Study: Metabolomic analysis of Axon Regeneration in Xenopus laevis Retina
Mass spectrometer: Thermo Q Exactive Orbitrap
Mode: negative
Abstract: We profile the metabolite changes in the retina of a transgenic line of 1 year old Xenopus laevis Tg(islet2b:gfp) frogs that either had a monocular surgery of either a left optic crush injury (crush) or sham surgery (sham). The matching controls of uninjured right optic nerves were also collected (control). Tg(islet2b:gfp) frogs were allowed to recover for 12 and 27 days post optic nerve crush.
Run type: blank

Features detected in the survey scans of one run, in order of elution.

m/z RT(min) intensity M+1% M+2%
220.099 5.75 1.7e3 - -
165.021 5.75 1.7e3 - -
277.131 5.75 1.7e3 - -
108.934 5.75 1.5e3 - -
107.993 5.82 1.3e4 - -
152.924 5.82 2.3e3 - -
189.892 5.82 1.7e3 - -
175.968 5.82 1.3e3 - -
265.951 5.85 1.2e3 - -
134.880 5.89 3.8e3 - -
137.008 5.89 2.5e3 - -
293.089 5.89 1.1e3 - -
261.906 5.92 1.1e3 - -
368.084 5.92 1.1e3 - -
87.698 5.92 1.1e3 - -
224.803 5.95 2.1e4 - -
104.953 5.95 2.0e4 - -
105.959 5.95 9.4e3 - -
100.003 5.95 7.2e3 - -
112.986 5.95 4.9e3 - -
90.994 5.95 4.5e3 - -
103.980 5.95 2.9e3 - -
165.902 5.95 2.6e3 - -
112.988 5.95 2.2e3 - -
72.992 5.95 1.7e3 - -
789.301 5.95 1.7e3 - -
218.874 5.95 1.6e3 - -
252.014 5.95 1.6e3 - -
265.148 5.95 1.5e3 - -
98.948 5.95 1.4e3 - -
90.008 5.95 1.2e3 - -
398.951 5.95 1.2e3 - -
432.096 5.95 1.2e3 - -
230.007 5.95 1.1e3 - -
112.952 5.95 1.1e3 - -
155.821 5.95 8.9e2 - -
130.956 5.98 1.4e3 - -
152.883 5.98 1.4e3 - -
87.700 5.98 1.2e3 - -
159.886 6.01 1.8e3 - -
254.012 6.01 1.1e3 - -
87.697 6.01 1.0e3 - -
102.901 6.01 1.0e3 - -
82.971 6.05 3.6e4 - -
201.897 6.05 1.2e3 - -
384.862 6.05 1.1e3 - -
218.988 6.05 8.7e2 - -
139.896 6.08 5.8e3 - -
352.073 6.08 1.9e3 - -
197.922 6.08 1.7e3 - -
346.872 6.08 1.2e3 - -
179.879 6.08 1.1e3 - -
194.855 6.08 1.1e3 - -
190.928 6.11 4.1e4 - -
244.807 6.11 2.1e4 - -
132.864 6.11 1.9e4 - -
212.979 6.11 1.7e4 - -
142.896 6.11 1.3e4 - -
177.865 6.11 8.3e3 - -
134.867 6.11 8.1e3 - -
112.982 6.11 4.7e3 - -
181.860 6.11 3.6e3 - -
137.008 6.11 3.3e3 - -
128.877 6.11 3.0e3 - -
162.911 6.11 2.8e3 - -
230.766 6.11 2.4e3 - -
141.893 6.11 2.3e3 - -
189.891 6.11 2.0e3 - -
394.890 6.11 2.0e3 - -
138.906 6.11 1.6e3 - -
234.761 6.11 1.5e3 - -
263.115 6.11 1.3e3 - -
227.966 6.11 1.2e3 - -
191.889 6.11 9.9e2 - -
214.887 6.11 9.7e2 - -
102.956 6.17 2.4e4 - -
105.018 6.17 1.8e4 - -
218.963 6.17 4.5e3 - -
141.894 6.17 2.9e3 - -
312.731 6.17 2.2e3 - -
155.891 6.17 1.4e3 - -
315.734 6.17 1.4e3 - -
313.736 6.17 1.3e3 - -
116.971 6.17 1.1e3 - -
383.865 6.17 1.0e3 - -
239.793 6.17 7.0e2 - -
190.928 6.20 3.5e4 - -
164.835 6.20 3.3e4 - -
134.867 6.20 2.2e4 - -
142.896 6.20 1.2e4 - -
158.846 6.20 6.6e3 - -
187.893 6.20 5.3e3 - -
155.876 6.20 4.3e3 - -
126.880 6.20 3.9e3 - -
137.008 6.20 3.8e3 - -
155.870 6.20 3.2e3 - -
255.770 6.20 3.2e3 - -
134.823 6.20 3.1e3 - -
156.056 6.20 3.0e3 - -
253.772 6.20 3.0e3 - -
134.869 6.20 2.9e3 - -
100.904 6.20 2.2e3 - -
168.875 6.20 2.0e3 - -
257.768 6.20 1.9e3 - -
155.878 6.20 1.9e3 - -
131.989 6.20 1.8e3 - -
314.729 6.20 1.8e3 - -
442.894 6.20 1.5e3 - -
228.934 6.20 1.4e3 - -
395.175 6.20 1.4e3 - -
143.891 6.20 1.4e3 - -
199.823 6.20 1.3e3 - -
201.909 6.20 1.3e3 - -
228.829 6.20 9.4e2 - -
123.910 6.20 8.2e2 - -
233.827 6.20 7.1e2 - -
179.861 6.24 4.4e3 - -
789.276 6.24 1.6e3 - -
191.880 6.24 1.4e3 - -
154.923 6.24 9.1e2 - -
333.938 6.24 7.5e2 - -
134.862 6.27 1.7e4 - -
308.964 6.27 1.2e3 - -
196.852 6.27 7.5e2 - -
164.835 6.30 2.8e4 - -
102.956 6.30 2.4e4 - -
135.970 6.30 8.4e3 - -
104.953 6.30 8.3e3 - -
173.084 6.30 5.5e3 - -
364.877 6.30 1.7e3 - -
136.858 6.30 1.3e3 - -
310.733 6.30 1.3e3 - -
789.297 6.30 1.0e3 - -
240.855 6.30 9.9e2 - -
296.981 6.30 9.5e2 - -
316.726 6.30 8.0e2 - -
409.191 6.30 7.8e2 - -
267.748 6.30 7.1e2 - -
158.909 6.30 6.9e2 - -
91.026 6.39 6.4e2 - -
132.875 6.39 5.4e2 - -
348.869 6.39 5.2e2 - -
125.899 6.41 3.7e4 - -
189.931 6.41 1.2e4 - -
186.103 6.41 5.5e3 - -
529.642 6.41 9.2e2 - -
171.831 6.44 1.7e3 - -
162.865 6.44 9.3e2 - -
237.795 6.44 8.1e2 - -
993.566 6.44 4.6e2 - -
376.903 6.47 6.0e2 - -
102.956 6.50 1.5e4 - -
105.018 6.50 1.1e4 - -
82.953 6.52 1.5e4 - -
87.699 6.52 9.4e2 - -
84.950 6.55 4.6e3 - -
210.900 6.55 6.5e2 - -
228.829 6.55 6.3e2 - -
181.860 6.58 1.1e3 - -
126.904 6.58 8.1e2 - -
250.887 6.58 6.4e2 - -
189.931 6.60 1.3e4 - -
180.899 6.60 9.5e3 - -
126.880 6.60 3.3e3 - -
145.941 6.60 2.2e3 - -
136.909 6.60 2.1e3 - -
128.877 6.60 2.0e3 - -
158.870 6.60 1.9e3 - -
452.923 6.60 1.6e3 - -
294.953 6.60 1.4e3 - -
171.831 6.60 9.2e2 - -
408.906 6.60 5.4e2 - -
230.827 6.60 3.9e2 - -
190.928 6.63 2.5e4 - -
160.843 6.63 6.7e3 - -
166.832 6.63 3.8e3 - -
296.890 6.63 1.7e3 - -
194.924 6.63 1.0e3 - -
339.922 6.63 1.0e3 - -
218.874 6.63 9.5e2 - -
306.846 6.63 9.1e2 - -
165.836 6.63 8.6e2 - -
231.931 6.63 8.2e2 - -
178.903 6.63 7.4e2 - -
374.833 6.63 6.2e2 - -
261.906 6.63 5.3e2 - -
211.991 6.63 3.5e2 - -
123.901 6.69 2.7e4 - -
159.868 6.69 1.2e4 - -
201.909 6.69 6.7e2 - -
190.928 6.76 2.2e4 - -
170.943 6.76 1.4e4 - -
158.977 6.76 1.0e4 - -
238.931 6.76 9.0e3 - -
258.916 6.76 8.1e3 - -
158.846 6.76 6.1e3 - -
127.000 6.76 5.8e3 - -
257.919 6.76 5.5e3 - -
248.887 6.76 4.9e3 - -
306.919 6.76 4.1e3 - -
146.938 6.76 4.0e3 - -
226.965 6.76 3.9e3 - -
247.890 6.76 3.3e3 - -
160.914 6.76 3.1e3 - -
228.902 6.76 2.9e3 - -
196.946 6.76 2.8e3 - -
240.928 6.76 2.7e3 - -
316.874 6.76 2.4e3 - -
136.909 6.76 1.6e3 - -
393.893 6.76 1.2e3 - -
254.917 6.76 1.1e3 - -
383.865 6.76 1.1e3 - -
442.894 6.76 9.2e2 - -
318.871 6.76 7.9e2 - -
215.868 6.76 6.9e2 - -
254.905 6.76 6.3e2 - -
80.973 6.79 4.4e4 - -
102.955 6.79 2.0e4 - -
82.971 6.79 1.6e4 - -
92.006 6.79 1.2e4 - -
138.859 6.79 7.0e3 - -
92.927 6.79 3.8e3 - -
93.007 6.79 3.8e3 - -
94.924 6.79 2.7e3 - -
96.959 6.79 2.2e3 - -
94.989 6.79 1.1e3 - -
87.699 6.89 7.8e2 - -
155.873 6.92 2.1e4 - -
520.910 6.92 6.4e2 - -
789.312 6.95 9.6e2 - -
91.876 6.95 5.1e2 - -
218.963 6.95 4.8e2 - -
130.956 6.97 2.8e2 - -
104.953 7.00 3.5e3 - -
128.877 7.00 1.6e3 - -
144.894 7.00 7.5e2 - -
140.912 7.00 6.5e2 - -
190.928 7.02 1.9e4 - -
170.870 7.02 1.6e4 - -
170.943 7.02 9.6e3 - -
172.867 7.02 9.6e3 - -
180.899 7.02 8.7e3 - -
238.931 7.02 6.6e3 - -
174.955 7.02 6.2e3 - -
158.846 7.02 5.9e3 - -
257.919 7.02 4.6e3 - -
166.832 7.02 3.9e3 - -
326.903 7.02 3.5e3 - -
126.880 7.02 3.1e3 - -
169.873 7.02 3.0e3 - -
182.896 7.02 2.7e3 - -
171.870 7.02 2.7e3 - -
242.943 7.02 2.5e3 - -
306.919 7.02 2.5e3 - -
196.946 7.02 1.9e3 - -
136.909 7.02 1.9e3 - -
184.886 7.02 1.6e3 - -
181.899 7.02 1.5e3 - -
164.956 7.02 1.3e3 - -
194.915 7.02 1.2e3 - -
150.886 7.02 9.7e2 - -
148.006 7.02 9.1e2 - -
160.838 7.02 8.4e2 - -
240.855 7.02 8.0e2 - -
154.918 7.02 7.8e2 - -
193.926 7.02 7.8e2 - -
208.934 7.02 7.6e2 - -
218.874 7.02 7.5e2 - -
366.875 7.02 6.1e2 - -
400.909 7.02 6.0e2 - -
635.655 7.02 5.0e2 - -
328.904 7.02 3.7e2 - -
102.956 7.05 2.0e4 - -
82.971 7.05 2.0e4 - -
105.018 7.05 1.7e4 - -
158.990 7.05 6.0e3 - -
92.927 7.05 5.1e3 - -
129.975 7.05 4.9e3 - -
96.959 7.05 3.7e3 - -
248.887 7.05 3.7e3 - -
94.924 7.05 3.6e3 - -
172.940 7.05 3.1e3 - -
247.890 7.05 3.0e3 - -
142.974 7.05 1.6e3 - -
187.860 7.05 1.5e3 - -
114.989 7.05 1.5e3 - -
250.884 7.05 1.2e3 - -
260.916 7.05 1.2e3 - -
96.968 7.05 1.1e3 - -
271.935 7.05 7.0e2 - -
91.011 7.05 6.0e2 - -
117.018 7.05 5.9e2 - -
87.704 7.05 5.7e2 - -
335.862 7.05 4.9e2 - -
128.932 7.05 4.7e2 - -
222.906 7.05 4.1e2 - -
94.989 7.07 1.3e3 - -
383.865 7.07 4.8e2 - -
155.873 7.10 5.5e3 - -
87.701 7.13 5.7e2 - -
182.976 7.13 3.5e2 - -
132.867 7.23 1.1e4 - -
134.865 7.28 1.7e4 - -
170.870 7.28 1.6e4 - -
158.977 7.28 7.4e3 - -
128.958 7.28 7.1e3 - -
137.008 7.28 6.4e3 - -
326.903 7.28 3.5e3 - -
182.896 7.28 3.0e3 - -
332.922 7.28 1.7e3 - -
340.919 7.28 1.0e3 - -
135.912 7.28 8.7e2 - -
421.226 7.28 8.2e2 - -
364.877 7.28 6.8e2 - -
400.909 7.28 6.6e2 - -
256.959 7.28 5.3e2 - -
789.274 7.31 6.9e2 - -
102.955 7.33 1.6e4 - -
248.887 7.33 4.8e3 - -
92.927 7.33 3.9e3 - -
207.836 7.33 2.5e3 - -
96.959 7.33 2.1e3 - -
96.968 7.33 1.2e3 - -
238.858 7.33 1.2e3 - -
239.858 7.33 1.0e3 - -
189.857 7.33 9.2e2 - -
118.930 7.33 6.3e2 - -
374.833 7.33 6.0e2 - -
200.119 7.33 5.6e2 - -
87.704 7.33 4.1e2 - -
88.003 7.33 4.0e2 - -
80.973 7.36 3.7e4 - -
82.971 7.36 1.4e4 - -
92.006 7.36 6.3e3 - -
93.007 7.36 3.2e3 - -
94.924 7.36 2.8e3 - -
84.950 7.36 2.1e3 - -
87.701 7.36 8.3e2 - -
159.978 7.36 8.3e2 - -
87.703 7.36 5.4e2 - -
262.912 7.36 4.5e2 - -
70.612 7.39 2.6e2 - -
789.303 7.41 7.5e2 - -
170.943 7.44 7.7e3 - -
102.955 7.44 5.7e3 - -
174.864 7.44 1.5e3 - -
154.927 7.44 9.1e2 - -
520.910 7.44 7.8e2 - -
318.871 7.44 7.0e2 - -
294.982 7.44 6.2e2 - -
211.064 7.44 5.9e2 - -
193.918 7.44 5.7e2 - -
219.096 7.44 4.4e2 - -
180.972 7.47 3.7e4 - -
132.867 7.47 3.6e4 - -
164.835 7.47 2.8e4 - -
134.864 7.47 2.2e4 - -
190.928 7.47 2.1e4 - -
248.960 7.47 1.8e4 - -
134.865 7.47 1.4e4 - -
172.867 7.47 1.0e4 - -
136.862 7.47 9.8e3 - -
180.899 7.47 9.3e3 - -
316.948 7.47 7.5e3 - -
258.916 7.47 7.4e3 - -
174.955 7.47 7.1e3 - -
238.931 7.47 6.6e3 - -
158.846 7.47 5.6e3 - -
257.919 7.47 4.1e3 - -
146.938 7.47 3.9e3 - -
204.943 7.47 3.8e3 - -
166.832 7.47 2.8e3 - -
192.928 7.47 2.1e3 - -
163.838 7.47 2.1e3 - -
242.943 7.47 2.1e3 - -
142.974 7.47 1.9e3 - -
325.906 7.47 1.9e3 - -
197.962 7.47 1.8e3 - -
145.941 7.47 1.7e3 - -
187.860 7.47 1.5e3 - -
452.922 7.47 1.5e3 - -
87.698 7.47 9.1e2 - -
271.935 7.47 7.7e2 - -
170.832 7.47 7.6e2 - -
194.924 7.47 7.2e2 - -
466.938 7.47 6.2e2 - -
220.871 7.47 5.6e2 - -
172.087 7.49 3.0e4 - -
170.870 7.49 1.2e4 - -
264.934 7.49 1.9e3 - -
121.943 7.49 8.7e2 - -
135.970 7.49 6.5e2 - -
117.018 7.49 6.4e2 - -
249.942 7.49 5.8e2 - -
168.835 7.49 4.1e2 - -
82.971 7.52 6.0e3 - -
91.002 7.59 4.4e4 - -
312.973 7.59 6.0e2 - -
87.691 7.64 5.0e2 - -
80.973 7.67 2.8e4 - -
